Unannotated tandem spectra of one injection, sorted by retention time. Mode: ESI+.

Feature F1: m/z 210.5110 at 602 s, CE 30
msms = [(51.990,38),(58.970,49),(59.050,59),(84.968,42),(87.045,100),(107.070,58),(128.019,72),(171.130,41)]

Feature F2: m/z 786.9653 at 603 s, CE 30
msms = [(74.990,41),(108.980,38),(128.017,42),(181.106,39),(209.014,38),(296.859,49),(302.781,79),(302.804,100),(466.300,45),(543.110,42),(543.779,40),(671.373,43),(701.700,48)]

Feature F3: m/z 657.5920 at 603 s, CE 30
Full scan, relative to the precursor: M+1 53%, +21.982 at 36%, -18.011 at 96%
msms = [(72.890,33),(72.893,25),(185.805,27),(193.019,26),(228.050,28),(292.197,31),(302.786,100),(358.310,86),(384.325,46),(387.959,29),(478.807,29)]

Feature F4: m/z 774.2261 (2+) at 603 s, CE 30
msms = [(128.204,28),(142.783,31),(148.526,30),(158.917,30),(184.073,100),(214.875,31),(302.800,96),(332.234,35),(368.866,33),(384.323,51),(384.764,28),(401.353,56),(417.985,33),(493.175,34),(702.903,53),(794.227,32),(905.293,43),(1404.604,35)]

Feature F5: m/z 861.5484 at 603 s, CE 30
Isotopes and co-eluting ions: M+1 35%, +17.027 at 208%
msms = [(108.092,17),(172.041,15),(177.840,17),(250.808,16),(298.107,17),(302.789,100),(359.680,19),(489.829,17),(497.007,16),(705.615,25),(826.469,17)]

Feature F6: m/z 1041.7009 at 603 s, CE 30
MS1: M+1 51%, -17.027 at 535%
msms = [(125.003,32),(176.975,30),(198.166,27),(264.269,53),(302.781,100),(302.807,68),(576.683,34),(699.406,33),(705.704,56)]

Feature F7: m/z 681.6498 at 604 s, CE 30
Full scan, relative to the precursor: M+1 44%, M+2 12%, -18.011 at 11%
msms = [(62.078,5),(100.112,24),(134.911,4),(154.107,4),(161.807,4),(210.837,44),(221.753,4),(231.031,4),(280.838,4),(302.793,11),(309.309,4),(357.031,4),(364.357,24),(377.673,4),(381.383,100),(629.191,4),(645.629,32),(646.152,4)]

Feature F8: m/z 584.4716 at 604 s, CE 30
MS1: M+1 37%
msms = [(62.093,44),(89.060,100),(116.864,33),(125.829,29),(133.086,87),(189.009,31),(245.881,31),(302.785,84),(302.805,47),(319.793,31),(379.258,38),(472.814,33)]

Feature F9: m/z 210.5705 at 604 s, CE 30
msms = [(81.989,59),(87.045,100),(107.071,80),(125.861,54),(128.019,91),(149.060,89)]

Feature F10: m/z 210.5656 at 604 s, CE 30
msms = [(59.050,90),(73.980,94),(87.045,95),(107.071,100),(129.993,86),(149.060,88),(160.151,76),(192.824,70)]

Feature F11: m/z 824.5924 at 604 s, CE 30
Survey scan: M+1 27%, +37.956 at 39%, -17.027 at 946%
msms = [(77.941,18),(94.065,17),(156.897,16),(184.073,100),(291.970,17),(302.783,51),(302.805,41),(403.340,19),(601.746,19),(701.906,29)]

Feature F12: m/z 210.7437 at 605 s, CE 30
msms = [(61.982,17),(66.938,15),(82.979,14),(93.046,16),(98.088,13),(105.004,15),(114.106,16),(123.081,21),(128.019,34),(133.969,17),(147.050,16),(149.060,100),(151.075,21),(153.091,19),(165.061,15),(189.913,15),(193.122,21)]

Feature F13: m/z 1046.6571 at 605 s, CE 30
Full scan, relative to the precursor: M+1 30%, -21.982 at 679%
msms = [(87.045,7),(179.812,7),(186.826,7),(231.933,8),(302.789,69),(311.363,8),(428.494,7),(554.467,9),(717.557,17),(717.629,17),(746.287,9),(884.602,31),(917.568,9),(1046.657,100)]

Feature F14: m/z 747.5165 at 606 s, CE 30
msms = [(61.983,9),(89.060,14),(105.873,10),(177.996,11),(184.073,24),(214.870,43),(290.768,10),(357.924,9),(384.326,65),(385.329,100),(401.352,19),(402.355,32),(684.562,10),(740.509,11)]

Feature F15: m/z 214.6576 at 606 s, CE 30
msms = [(53.979,13),(62.063,16),(82.026,15),(192.910,14),(211.063,56),(211.076,100)]

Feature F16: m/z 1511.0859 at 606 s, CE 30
msms = [(105.054,5),(126.289,6),(127.894,5),(159.810,6),(184.073,100),(192.513,6),(212.370,31),(217.036,5),(255.150,5),(286.467,5),(299.428,6),(302.791,11),(472.658,5),(570.411,6),(682.576,6)]

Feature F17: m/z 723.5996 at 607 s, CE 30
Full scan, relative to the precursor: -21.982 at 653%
msms = [(115.126,13),(184.073,59),(302.793,50),(342.093,13),(427.458,14),(480.397,16),(553.689,15),(593.421,16),(616.085,17),(653.279,16),(703.764,16),(723.600,100)]

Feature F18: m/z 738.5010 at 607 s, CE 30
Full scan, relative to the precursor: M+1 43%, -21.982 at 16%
msms = [(67.055,36),(69.070,36),(83.086,34),(91.055,44),(95.086,37),(121.101,36),(184.072,27),(228.158,31),(272.942,29),(277.153,27),(302.783,74),(302.803,59),(311.257,100),(313.273,40),(549.485,62),(612.618,31),(702.587,58),(730.190,31)]

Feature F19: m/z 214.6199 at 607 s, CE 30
msms = [(62.087,85),(73.072,81),(133.101,99),(146.189,100),(196.006,92),(197.081,98)]

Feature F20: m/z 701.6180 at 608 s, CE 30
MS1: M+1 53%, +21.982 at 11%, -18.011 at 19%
msms = [(73.000,2),(105.070,5),(117.070,3),(131.085,7),(177.104,2),(183.870,2),(184.073,34),(215.177,2),(256.002,3),(302.793,12),(355.299,12),(367.299,4),(384.325,100),(401.352,21),(513.034,3)]

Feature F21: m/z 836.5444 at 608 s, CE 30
msms = [(184.073,26),(243.096,13),(249.984,15),(302.785,100),(320.969,13),(379.914,15),(427.130,15),(428.194,13),(454.309,13),(536.065,14),(561.370,15),(717.574,41),(717.643,17),(817.437,15)]

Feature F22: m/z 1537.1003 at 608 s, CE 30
msms = [(113.208,4),(152.156,4),(171.328,4),(184.073,100),(185.076,7),(212.730,12),(212.742,12),(302.794,5),(326.270,4),(339.899,4),(540.152,6),(544.815,4),(613.406,4),(704.485,4),(1331.071,4)]

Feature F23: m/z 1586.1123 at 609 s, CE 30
msms = [(119.182,3),(125.000,4),(184.073,100),(185.077,5),(210.035,3),(210.492,2),(210.503,13),(210.516,20),(210.525,4),(268.767,3),(302.790,9),(550.580,2),(636.803,3),(710.838,3),(771.618,3),(877.620,3),(1207.824,3),(1215.676,3)]

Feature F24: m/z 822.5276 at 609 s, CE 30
msms = [(93.916,42),(118.146,41),(179.812,37),(280.866,42),(302.782,100),(302.803,75),(703.023,53),(703.094,53),(711.993,40)]

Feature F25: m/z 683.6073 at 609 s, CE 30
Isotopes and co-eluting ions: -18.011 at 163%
msms = [(61.980,13),(131.086,16),(165.884,12),(302.784,44),(382.388,23),(384.326,100),(399.715,12),(415.286,14),(419.653,14),(469.977,14),(594.861,17),(624.760,13)]

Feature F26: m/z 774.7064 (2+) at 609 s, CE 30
msms = [(184.073,100),(184.424,18),(214.861,58),(214.874,37),(233.604,19),(241.243,18),(294.517,18),(343.365,19),(384.325,66),(401.351,57),(405.263,25),(610.416,21),(617.264,21),(633.331,20),(763.659,22),(779.383,22),(973.925,24),(1227.898,24)]

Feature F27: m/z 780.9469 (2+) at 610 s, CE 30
msms = [(125.000,3),(184.073,100)]

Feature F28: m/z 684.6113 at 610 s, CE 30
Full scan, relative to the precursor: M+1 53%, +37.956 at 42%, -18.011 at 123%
msms = [(81.967,26),(88.117,23),(134.076,22),(199.798,22),(302.786,100),(368.175,27),(384.327,39),(385.330,42),(401.355,24),(403.406,29),(418.201,27),(428.027,26),(467.867,25),(497.857,23),(520.487,24),(539.741,25)]

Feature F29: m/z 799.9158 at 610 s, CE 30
msms = [(144.091,32),(302.785,100),(306.276,26),(399.856,31),(432.236,33),(437.830,39),(469.098,29),(701.633,52)]

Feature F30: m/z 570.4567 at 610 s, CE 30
msms = [(89.060,100),(120.942,17),(133.086,72),(166.834,19),(189.186,17),(231.963,18),(255.209,19),(280.044,21),(299.942,18),(302.791,71),(308.802,19),(311.786,17),(338.744,18)]

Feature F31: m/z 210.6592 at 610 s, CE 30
msms = [(62.071,38),(85.941,32),(122.889,37),(128.019,56),(149.060,100),(198.780,35)]

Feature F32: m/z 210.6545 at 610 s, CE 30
msms = [(102.089,20),(105.034,37),(109.101,26),(122.945,21),(127.096,18),(128.019,37),(140.836,19),(149.059,100),(153.091,25),(180.910,22)]

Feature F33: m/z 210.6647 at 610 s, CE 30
msms = [(63.090,22),(105.034,50),(128.019,36),(128.095,24),(149.059,100),(159.069,23),(203.956,25)]

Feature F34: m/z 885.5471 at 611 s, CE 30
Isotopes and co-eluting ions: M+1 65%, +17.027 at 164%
msms = [(158.129,40),(192.816,35),(245.739,36),(302.800,100),(318.160,38),(383.373,34),(450.295,43),(488.035,40),(521.273,40),(637.953,42),(668.011,46),(735.628,39),(779.017,41)]

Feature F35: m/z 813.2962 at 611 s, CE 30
msms = [(71.901,24),(114.928,21),(150.010,26),(302.787,100),(308.743,25),(480.047,25),(528.993,24),(563.468,24),(702.624,35)]

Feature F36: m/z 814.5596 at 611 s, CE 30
msms = [(62.082,14),(83.086,15),(87.037,13),(114.128,17),(125.031,15),(210.759,23),(210.765,73),(210.778,100),(210.787,19),(215.178,16),(302.794,54),(356.663,16),(518.898,15),(535.437,19),(681.584,17)]

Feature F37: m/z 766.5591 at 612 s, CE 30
msms = [(62.046,27),(81.070,28),(89.880,19),(115.938,22),(117.151,26),(128.829,25),(141.042,20),(180.958,21),(184.073,100),(302.792,59),(313.273,55),(339.288,48),(376.163,30),(391.686,25),(753.329,23)]

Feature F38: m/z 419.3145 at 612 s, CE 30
msms = [(62.980,21),(63.067,23),(71.086,40),(89.910,21),(110.917,25),(121.073,23),(149.023,59),(210.910,29),(301.342,23),(302.781,100),(302.803,98),(309.695,27),(325.313,25)]

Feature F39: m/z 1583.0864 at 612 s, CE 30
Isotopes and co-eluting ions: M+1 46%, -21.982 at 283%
msms = [(146.981,59),(184.073,16),(302.768,14),(302.787,100),(302.810,27),(302.843,16),(316.974,13),(328.375,13),(501.980,16),(619.467,90),(620.473,66),(718.582,20),(718.656,21),(744.466,16),(824.895,14),(847.282,15),(1089.636,13),(1350.883,16)]

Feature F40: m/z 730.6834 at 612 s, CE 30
msms = [(60.081,1),(86.097,4),(125.000,2),(184.073,100)]

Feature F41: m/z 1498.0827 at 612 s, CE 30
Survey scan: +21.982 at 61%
msms = [(184.073,100),(302.781,18),(302.803,20),(441.249,4),(545.384,5),(552.783,5),(718.051,14),(718.118,5),(748.140,5),(1054.581,5)]

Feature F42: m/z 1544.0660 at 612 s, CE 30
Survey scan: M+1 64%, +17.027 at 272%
msms = [(112.765,10),(116.520,10),(117.652,12),(141.727,11),(175.797,12),(184.073,100),(219.048,11),(228.271,12),(263.481,11),(272.752,12),(302.794,93),(327.501,11),(434.441,11),(636.923,13),(718.088,15),(718.162,18),(880.503,12),(1386.942,14)]

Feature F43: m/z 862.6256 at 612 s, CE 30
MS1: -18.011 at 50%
msms = [(106.091,10),(125.132,9),(125.834,11),(146.052,9),(264.268,99),(302.791,100),(341.692,10),(416.375,11),(507.382,12),(537.196,13),(659.905,11),(716.388,10),(716.495,26),(722.152,11)]

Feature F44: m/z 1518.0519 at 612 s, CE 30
msms = [(105.997,5),(113.909,6),(123.853,5),(140.306,5),(157.932,5),(184.073,100),(185.076,7),(191.943,5),(212.724,9),(212.736,25),(280.254,5),(302.798,9),(353.333,5),(406.040,5),(407.990,5),(458.111,6),(702.717,6),(1025.414,6)]

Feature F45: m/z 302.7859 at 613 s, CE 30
msms = [(111.988,84),(122.129,100),(150.950,86),(240.777,85),(255.048,95),(266.307,97)]

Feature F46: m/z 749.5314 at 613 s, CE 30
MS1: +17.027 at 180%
msms = [(62.087,41),(95.086,43),(134.915,32),(139.822,37),(167.865,40),(184.073,60),(291.205,31),(302.782,100),(302.805,59),(313.273,46),(339.289,63),(514.799,35),(701.421,41)]

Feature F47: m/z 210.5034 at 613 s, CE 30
msms = [(56.995,55),(59.050,73),(73.014,63),(87.044,100),(90.099,62),(107.071,94),(165.034,61),(207.791,63)]

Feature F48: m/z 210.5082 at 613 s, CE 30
msms = [(76.886,54),(87.044,100),(125.021,64),(143.142,52),(168.216,61),(190.917,56)]

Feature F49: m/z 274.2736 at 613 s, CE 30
msms = [(88.019,2),(140.946,3),(150.903,3),(150.959,3),(156.887,3),(233.929,3),(234.010,3),(256.262,4),(274.274,100)]

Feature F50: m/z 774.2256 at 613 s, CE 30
msms = [(62.033,23),(74.097,100),(75.066,22),(115.146,22),(184.073,46),(273.760,26),(286.282,23),(302.780,50),(302.801,71),(305.148,25),(313.037,22),(344.952,25),(374.441,28),(411.651,27),(517.447,29),(555.581,28),(701.135,35)]

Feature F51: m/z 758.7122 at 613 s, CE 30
msms = [(53.907,2),(60.972,2),(69.947,2),(74.097,11),(86.097,5),(104.107,3),(169.939,2),(184.073,100),(185.077,24),(186.077,10),(302.784,7),(302.805,3),(328.141,2),(345.772,2),(493.957,2),(702.112,3)]

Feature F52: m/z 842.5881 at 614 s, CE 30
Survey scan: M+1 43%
msms = [(124.904,33),(131.100,29),(181.231,24),(206.008,25),(241.100,28),(302.785,100),(509.434,31),(586.160,27),(617.907,35),(663.688,27)]

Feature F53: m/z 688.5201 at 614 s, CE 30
msms = [(89.060,92),(96.946,43),(105.845,40),(133.086,60),(159.203,43),(169.878,40),(184.073,72),(184.976,50),(221.225,39),(223.766,44),(302.782,100),(302.804,93),(489.310,43),(503.100,47),(549.594,46),(658.984,44)]

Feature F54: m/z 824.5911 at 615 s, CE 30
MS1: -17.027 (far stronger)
msms = [(94.949,24),(184.073,100),(302.791,94),(351.845,31),(390.270,32),(439.996,31),(645.533,32)]

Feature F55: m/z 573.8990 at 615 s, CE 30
msms = [(71.878,27),(81.070,35),(95.086,34),(142.112,26),(206.875,32),(225.047,31),(258.231,32),(292.154,27),(302.792,100),(381.799,30)]

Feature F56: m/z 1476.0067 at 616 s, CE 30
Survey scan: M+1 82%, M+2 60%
msms = [(111.139,10),(184.073,11),(244.807,12),(247.160,11),(302.791,39),(313.273,100),(571.122,12),(597.487,97),(637.568,11),(678.327,12),(694.511,10),(701.737,13),(701.795,13),(1157.421,12)]

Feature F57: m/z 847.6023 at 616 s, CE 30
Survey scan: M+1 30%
msms = [(81.965,29),(92.995,32),(95.086,36),(107.075,34),(109.065,33),(117.990,34),(169.209,39),(235.966,34),(282.141,33),(302.779,72),(302.801,100),(428.214,32),(513.976,38),(570.545,88),(614.190,39),(680.525,34),(724.278,38)]

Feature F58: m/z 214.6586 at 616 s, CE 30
msms = [(52.980,70),(56.009,91),(62.052,79),(191.024,100)]

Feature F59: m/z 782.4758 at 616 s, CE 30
msms = [(60.081,1),(86.097,5),(125.000,2),(184.073,100),(185.077,15),(186.077,6)]

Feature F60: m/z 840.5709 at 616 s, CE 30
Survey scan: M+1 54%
msms = [(65.928,24),(67.055,30),(81.885,28),(92.928,28),(94.992,26),(95.086,27),(97.012,27),(146.982,28),(233.115,31),(302.782,85),(302.804,64),(341.304,100),(352.665,42),(659.492,33),(699.674,33),(702.253,38),(758.235,31)]

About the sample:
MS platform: Thermo Q Exactive HF-X Orbitrap
Preparation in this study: Cells treated 24 h, MTBE/methanol lipid extraction with SPLASH LIPIDOMIX internal standard; reversed phase C30 LC, Q Exactive HF-X, polarity switching, MS 200-1400 m/z.
Run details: run type: pooled QC; method: data-dependent MS2, positive mode; material: Hep3B Cells; chromatography: Reversed phase; Thermo Accucore C30 (150 x 2.1mm,2.6um)
Data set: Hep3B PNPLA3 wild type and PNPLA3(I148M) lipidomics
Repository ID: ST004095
